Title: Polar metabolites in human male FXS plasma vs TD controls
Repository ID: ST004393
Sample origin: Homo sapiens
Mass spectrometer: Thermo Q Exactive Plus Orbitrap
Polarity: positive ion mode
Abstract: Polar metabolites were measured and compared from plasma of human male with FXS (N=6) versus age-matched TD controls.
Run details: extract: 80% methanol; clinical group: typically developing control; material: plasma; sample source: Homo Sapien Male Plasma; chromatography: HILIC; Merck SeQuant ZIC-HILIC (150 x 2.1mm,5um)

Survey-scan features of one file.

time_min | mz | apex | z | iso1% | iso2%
14.43 | 317.934 | 5.3e4 | - | - | -
14.43 | 150.112 | 4.3e4 | - | - | -
14.45 | 167.118 | 4.7e4 | - | - | -
14.48 | 979.606 | 6.5e4 | - | - | -
14.48 | 250.093 | 6.3e4 | - | - | -
14.48 | 120.091 | 5.9e4 | - | - | -
14.48 | 231.181 | 4.3e4 | - | - | -
14.50 | 118.091 | 5.8e4 | - | - | -
14.50 | 177.102 | 4.9e4 | - | - | -
14.50 | 198.123 | 4.4e4 | - | - | -
14.50 | 83.050 | 4.3e4 | - | - | -
14.50 | 279.101 | 4.1e4 | - | - | -
14.50 | 83.086 | 3.6e4 | - | - | -
14.52 | 902.200 | 6.8e4 | - | - | -
14.52 | 979.831 | 4.6e4 | - | - | -
14.55 | 966.719 | 1.1e5 | - | - | -
14.55 | 324.216 | 4.9e4 | - | - | -
14.55 | 206.067 | 4.4e4 | - | - | -
14.55 | 155.982 | 3.3e4 | - | - | -
14.57 | 88.079 | 6.9e4 | - | - | -
14.57 | 966.157 | 5.5e4 | - | - | -
14.57 | 172.133 | 4.5e4 | - | - | -
14.57 | 152.082 | 4.0e4 | - | - | -
14.57 | 163.086 | 3.9e4 | - | - | -
14.60 | 953.712 | 9.5e4 | - | - | -
14.60 | 194.129 | 5.8e4 | - | - | -
14.60 | 378.900 | 4.7e4 | - | - | -
14.62 | 118.083 | 5.1e4 | - | - | -
14.62 | 194.092 | 4.4e4 | - | - | -
14.62 | 180.138 | 4.4e4 | - | - | -
14.65 | 126.103 | 2.9e5 | - | - | -
14.65 | 96.064 | 4.5e4 | - | - | -
14.65 | 178.134 | 4.2e4 | - | - | -
14.65 | 148.108 | 3.9e4 | - | - | -
14.67 | 119.086 | 1.0e5 | - | - | -
14.67 | 909.256 | 8.6e4 | - | - | -
14.67 | 120.066 | 4.6e4 | - | - | -
14.67 | 154.097 | 4.6e4 | - | - | -
14.67 | 229.118 | 4.6e4 | - | - | -
14.67 | 346.981 | 4.0e4 | - | - | -
14.67 | 128.107 | 3.8e4 | - | - | -
14.67 | 180.044 | 3.6e4 | - | - | -
14.69 | 206.025 | 6.3e4 | - | - | -
14.69 | 270.109 | 4.8e4 | - | - | -
14.69 | 211.107 | 4.8e4 | - | - | -
14.69 | 120.091 | 4.5e4 | - | - | -
14.72 | 915.733 | 1.1e5 | - | - | -
14.72 | 966.329 | 8.0e4 | - | - | -
14.72 | 132.089 | 4.8e4 | - | - | -
14.72 | 143.118 | 4.2e4 | - | - | -
14.72 | 375.013 | 4.0e4 | - | - | -
14.74 | 959.603 | 1.3e5 | - | - | -
14.74 | 959.659 | 1.1e5 | - | - | -
14.74 | 966.272 | 8.7e4 | - | - | -
14.74 | 100.051 | 4.8e4 | - | - | -
14.74 | 182.092 | 3.7e4 | - | - | -
14.74 | 185.165 | 3.6e4 | - | - | -
14.77 | 915.574 | 1.1e5 | - | - | -
14.79 | 915.837 | 9.4e4 | - | - | -
14.79 | 902.042 | 7.7e4 | - | - | -
14.79 | 239.160 | 5.5e4 | - | - | -
14.79 | 225.144 | 4.4e4 | - | - | -
14.79 | 172.112 | 4.2e4 | - | - | -
14.81 | 966.662 | 1.2e5 | - | - | -
14.81 | 118.091 | 6.2e4 | - | - | -
14.81 | 374.903 | 4.3e4 | - | - | -
14.81 | 155.982 | 3.5e4 | - | - | -
14.84 | 959.547 | 1.5e5 | - | - | -
14.84 | 863.644 | 1.1e5 | - | - | -
14.84 | 863.844 | 5.4e4 | - | - | -
14.84 | 352.921 | 4.5e4 | - | - | -
14.84 | 967.050 | 4.2e4 | - | - | -
14.84 | 71.069 | 3.8e4 | - | - | -
14.86 | 959.325 | 1.7e5 | - | - | -
14.86 | 119.086 | 1.1e5 | - | - | -
14.86 | 909.097 | 8.2e4 | - | - | -
14.86 | 202.107 | 4.5e4 | - | - | -
14.89 | 966.383 | 2.0e5 | - | - | -
14.89 | 959.269 | 2.0e5 | - | - | -
14.89 | 168.113 | 5.3e4 | - | - | -
14.89 | 168.065 | 4.7e4 | - | - | -
14.89 | 103.123 | 3.5e4 | - | - | -
14.91 | 126.103 | 2.9e5 | - | - | -
14.91 | 959.159 | 1.1e5 | - | - | -
14.91 | 105.106 | 6.9e4 | - | - | -
14.91 | 198.123 | 5.0e4 | - | - | -
14.91 | 123.060 | 4.3e4 | - | - | -
14.93 | 127.087 | 5.8e5 | - | - | -
14.93 | 908.939 | 1.5e5 | - | - | -
14.93 | 297.960 | 4.8e4 | - | - | -
14.93 | 105.074 | 4.0e4 | - | - | -
14.96 | 909.046 | 1.5e5 | - | - | -
14.96 | 863.593 | 1.3e5 | - | - | -
14.96 | 908.729 | 1.1e5 | - | - | -
14.96 | 75.056 | 7.1e4 | - | - | -
14.96 | 189.160 | 4.5e4 | - | - | -
14.98 | 959.493 | 1.9e5 | - | - | -
14.98 | 959.214 | 1.6e5 | - | - | -
14.98 | 966.441 | 1.1e5 | 3 | 89 | -
14.98 | 952.321 | 1.0e5 | - | - | -
14.98 | 902.308 | 6.6e4 | - | - | -
14.98 | 324.216 | 5.7e4 | - | - | -
14.98 | 136.076 | 5.5e4 | - | - | -
14.98 | 101.116 | 4.0e4 | - | - | -
15.01 | 170.081 | 5.4e4 | - | - | -
15.01 | 169.133 | 3.7e4 | - | - | -
15.03 | 909.151 | 1.0e5 | - | - | -
15.03 | 902.253 | 9.1e4 | - | - | -
15.03 | 120.081 | 4.0e4 | - | - | -
15.03 | 83.050 | 3.9e4 | - | - | -
15.06 | 908.887 | 1.6e5 | - | - | -
15.06 | 966.216 | 8.0e4 | - | - | -
15.06 | 909.202 | 7.3e4 | - | - | -
15.06 | 902.201 | 5.4e4 | - | - | -
15.06 | 188.139 | 4.5e4 | - | - | -
15.06 | 133.101 | 4.3e4 | - | - | -
15.08 | 915.522 | 1.3e5 | - | - | -
15.08 | 915.732 | 1.1e5 | - | - | -
15.08 | 88.074 | 6.3e4 | - | - | -
15.08 | 230.139 | 4.6e4 | - | - | -
15.08 | 206.067 | 3.6e4 | - | - | -
15.10 | 128.090 | 5.5e4 | - | - | -
15.10 | 118.091 | 4.9e4 | - | - | -
15.13 | 72.045 | 6.6e4 | - | - | -
15.13 | 141.121 | 4.5e4 | - | - | -
15.13 | 212.139 | 4.4e4 | - | - | -
15.15 | 952.211 | 6.0e4 | - | - | -
15.15 | 120.066 | 4.6e4 | - | - | -
15.18 | 908.835 | 2.1e5 | - | - | -
15.18 | 915.680 | 1.6e5 | - | - | -
15.18 | 959.717 | 7.5e4 | - | - | -
15.18 | 220.133 | 4.5e4 | - | - | -
15.18 | 270.109 | 4.5e4 | - | - | -
15.18 | 237.163 | 4.5e4 | - | - | -
15.18 | 177.102 | 4.4e4 | - | - | -
15.18 | 75.058 | 3.8e4 | - | - | -
15.20 | 959.437 | 2.4e5 | - | - | -
15.20 | 966.607 | 1.1e5 | - | - | -
15.20 | 908.992 | 8.4e4 | - | - | -
15.20 | 88.073 | 8.1e4 | - | - | -
15.20 | 168.138 | 4.9e4 | - | - | -
15.22 | 863.543 | 1.4e5 | - | - | -
15.22 | 902.308 | 5.7e4 | - | - | -
15.22 | 215.102 | 4.5e4 | - | - | -
15.25 | 123.060 | 4.0e4 | - | - | -
15.27 | 959.381 | 2.0e5 | - | - | -
15.27 | 133.101 | 5.6e4 | - | - | -
15.27 | 189.160 | 4.0e4 | - | - | -
15.30 | 869.947 | 9.4e4 | - | - | -
15.30 | 909.098 | 8.6e4 | - | - | -
15.30 | 114.078 | 5.4e4 | - | - | -
15.30 | 215.157 | 4.5e4 | - | - | -
15.30 | 132.089 | 4.0e4 | - | - | -
15.30 | 864.394 | 3.7e4 | - | - | -
15.32 | 869.897 | 1.1e5 | - | - | -
15.32 | 154.097 | 4.3e4 | - | - | -
15.32 | 178.035 | 4.0e4 | - | - | -
15.35 | 952.266 | 1.1e5 | - | - | -
15.35 | 959.101 | 8.7e4 | - | - | -
15.35 | 133.079 | 4.9e4 | - | - | -
15.35 | 95.086 | 4.0e4 | - | - | -
15.37 | 126.103 | 3.0e5 | - | - | -
15.37 | 869.847 | 9.8e4 | - | - | -
15.37 | 152.057 | 4.6e4 | - | - | -
15.39 | 966.440 | 1.4e5 | - | - | -
15.39 | 966.214 | 9.0e4 | - | - | -
15.39 | 136.097 | 3.9e4 | - | - | -
15.42 | 908.781 | 1.2e5 | - | - | -
15.44 | 959.492 | 2.9e5 | - | - | -
15.44 | 915.787 | 8.3e4 | - | - | -
15.44 | 118.090 | 5.7e4 | - | - | -
15.44 | 148.108 | 4.7e4 | - | - | -
15.44 | 123.060 | 4.4e4 | - | - | -
15.49 | 959.324 | 1.7e5 | - | - | -
15.49 | 118.091 | 6.1e4 | - | - | -
15.49 | 952.546 | 4.9e4 | - | - | -
15.49 | 230.139 | 4.0e4 | - | - | -
15.51 | 193.122 | 4.7e4 | - | - | -
15.54 | 863.493 | 9.9e4 | - | - | -
15.54 | 960.436 | 5.8e4 | - | - | -
15.54 | 211.107 | 4.8e4 | - | - | -
15.54 | 225.144 | 4.7e4 | - | - | -
15.54 | 158.117 | 4.3e4 | - | - | -
15.56 | 208.144 | 6.3e4 | - | - | -
15.56 | 915.522 | 6.0e4 | - | - | -
15.56 | 162.112 | 4.5e4 | - | - | -
15.56 | 145.049 | 4.4e4 | - | - | -
15.56 | 338.908 | 4.2e4 | - | - | -
15.56 | 210.112 | 4.0e4 | - | - | -
15.59 | 959.215 | 1.8e5 | - | - | -
15.59 | 959.602 | 1.7e5 | - | - | -
15.59 | 908.992 | 9.2e4 | - | - | -
15.59 | 915.838 | 8.4e4 | - | - | -
15.59 | 869.947 | 6.2e4 | - | - | -
15.59 | 316.189 | 4.6e4 | - | - | -
15.59 | 220.133 | 4.5e4 | - | - | -
15.61 | 966.272 | 9.4e4 | - | - | -
15.61 | 863.696 | 7.8e4 | - | - | -
15.61 | 123.060 | 5.2e4 | - | - | -
15.63 | 959.659 | 8.3e4 | - | - | -
15.63 | 82.066 | 4.3e4 | - | - | -
15.63 | 172.169 | 3.9e4 | - | - | -
15.63 | 152.082 | 3.5e4 | - | - | -
15.66 | 909.153 | 1.3e5 | - | - | -
15.66 | 915.890 | 6.4e4 | - | - | -
15.68 | 91.095 | 5.3e4 | - | - | -
15.68 | 352.971 | 4.5e4 | - | - | -
15.71 | 120.081 | 5.8e4 | - | - | -
15.71 | 206.025 | 5.1e4 | - | - | -
15.71 | 102.013 | 5.0e4 | - | - | -
15.71 | 197.092 | 3.8e4 | - | - | -
15.71 | 136.097 | 3.7e4 | - | - | -
15.73 | 959.714 | 1.1e5 | - | - | -
15.73 | 863.394 | 6.2e4 | - | - | -
15.73 | 198.123 | 4.8e4 | - | - | -
15.73 | 293.934 | 4.8e4 | - | - | -
15.73 | 101.116 | 4.8e4 | - | - | -
15.73 | 140.997 | 4.1e4 | - | - | -
15.73 | 902.411 | 3.8e4 | - | - | -
15.78 | 870.096 | 1.1e5 | - | - | -
15.78 | 279.101 | 4.4e4 | - | - | -
15.78 | 185.165 | 3.9e4 | - | - | -
15.80 | 959.157 | 7.2e4 | - | - | -
15.80 | 122.077 | 4.1e4 | - | - | -
15.80 | 230.140 | 3.9e4 | - | - | -
15.83 | 952.435 | 1.2e5 | - | - | -
15.83 | 182.081 | 4.7e4 | - | - | -
15.83 | 123.060 | 4.6e4 | - | - | -
15.85 | 209.092 | 3.8e4 | - | - | -
15.85 | 869.847 | 3.7e4 | - | - | -
15.88 | 119.086 | 1.1e5 | - | - | -
15.88 | 908.783 | 8.5e4 | - | - | -
15.88 | 235.913 | 5.4e4 | - | - | -
15.88 | 229.118 | 5.1e4 | - | - | -
15.88 | 126.066 | 4.6e4 | - | - | -
15.88 | 144.102 | 4.0e4 | - | - | -
15.90 | 127.087 | 5.8e5 | - | - | -
15.90 | 966.551 | 9.7e4 | - | - | -
15.90 | 189.159 | 5.5e4 | - | - | -
15.90 | 168.065 | 5.1e4 | - | - | -
15.90 | 162.112 | 4.9e4 | - | - | -
15.92 | 959.659 | 9.1e4 | - | - | -
15.92 | 268.089 | 3.2e4 | - | - | -
15.95 | 952.100 | 7.6e4 | - | - | -
15.95 | 95.086 | 5.2e4 | - | - | -
15.95 | 220.133 | 4.8e4 | - | - | -
15.97 | 215.157 | 4.5e4 | - | - | -
15.97 | 352.921 | 4.3e4 | - | - | -
15.97 | 250.176 | 3.8e4 | - | - | -
16.00 | 863.543 | 1.1e5 | - | - | -
16.00 | 915.732 | 7.5e4 | - | - | -
16.00 | 172.169 | 4.3e4 | - | - | -
16.00 | 909.363 | 3.9e4 | - | - | -
16.02 | 180.102 | 4.7e4 | - | - | -
16.02 | 103.087 | 3.9e4 | - | - | -
16.05 | 902.306 | 2.0e5 | - | - | -
16.05 | 966.269 | 8.3e4 | - | - | -
16.05 | 152.082 | 4.3e4 | - | - | -
16.05 | 115.095 | 3.8e4 | - | - | -
16.07 | 966.438 | 1.1e5 | - | - | -
16.07 | 123.060 | 5.6e4 | - | - | -
16.07 | 150.112 | 4.8e4 | - | - | -
16.07 | 123.052 | 4.8e4 | - | - | -
16.07 | 178.035 | 4.7e4 | - | - | -
16.07 | 188.139 | 4.0e4 | - | - | -
16.09 | 119.085 | 1.1e5 | - | - | -
16.09 | 270.109 | 4.2e4 | - | - | -
16.09 | 75.094 | 3.9e4 | - | - | -
16.12 | 205.086 | 4.6e4 | - | - | -
16.12 | 143.118 | 3.9e4 | - | - | -
16.14 | 128.107 | 5.2e4 | - | - | -
16.14 | 150.091 | 4.9e4 | - | - | -
16.14 | 124.112 | 4.6e4 | - | - | -
16.14 | 105.074 | 4.5e4 | - | - | -
16.17 | 959.380 | 1.6e5 | - | - | -
16.17 | 164.070 | 4.4e4 | - | - | -
16.19 | 101.116 | 4.3e4 | - | - | -
16.19 | 150.027 | 4.0e4 | - | - | -
16.21 | 127.087 | 6.1e5 | - | - | -
16.21 | 118.083 | 6.3e4 | - | - | -
16.21 | 144.102 | 4.4e4 | - | - | -
16.21 | 158.117 | 4.1e4 | - | - | -
16.21 | 172.169 | 3.4e4 | - | - | -
16.24 | 239.106 | 2.4e5 | - | - | -
16.24 | 915.891 | 5.5e4 | - | - | -
16.24 | 126.066 | 4.1e4 | - | - | -
16.24 | 186.076 | 4.0e4 | - | - | -
16.24 | 313.175 | 3.2e4 | - | - | -
16.26 | 909.095 | 1.1e5 | - | - | -
16.26 | 909.046 | 6.8e4 | - | - | -
16.26 | 184.108 | 4.4e4 | - | - | -
16.26 | 229.118 | 4.1e4 | - | - | -
16.29 | 966.549 | 1.3e5 | - | - | -
16.31 | 915.733 | 1.2e5 | - | - | -
16.31 | 71.069 | 3.9e4 | - | - | -
16.33 | 142.050 | 4.0e4 | - | - | -
16.33 | 147.983 | 3.6e4 | - | - | -
16.36 | 163.086 | 5.0e4 | - | - | -
16.36 | 178.134 | 3.6e4 | - | - | -
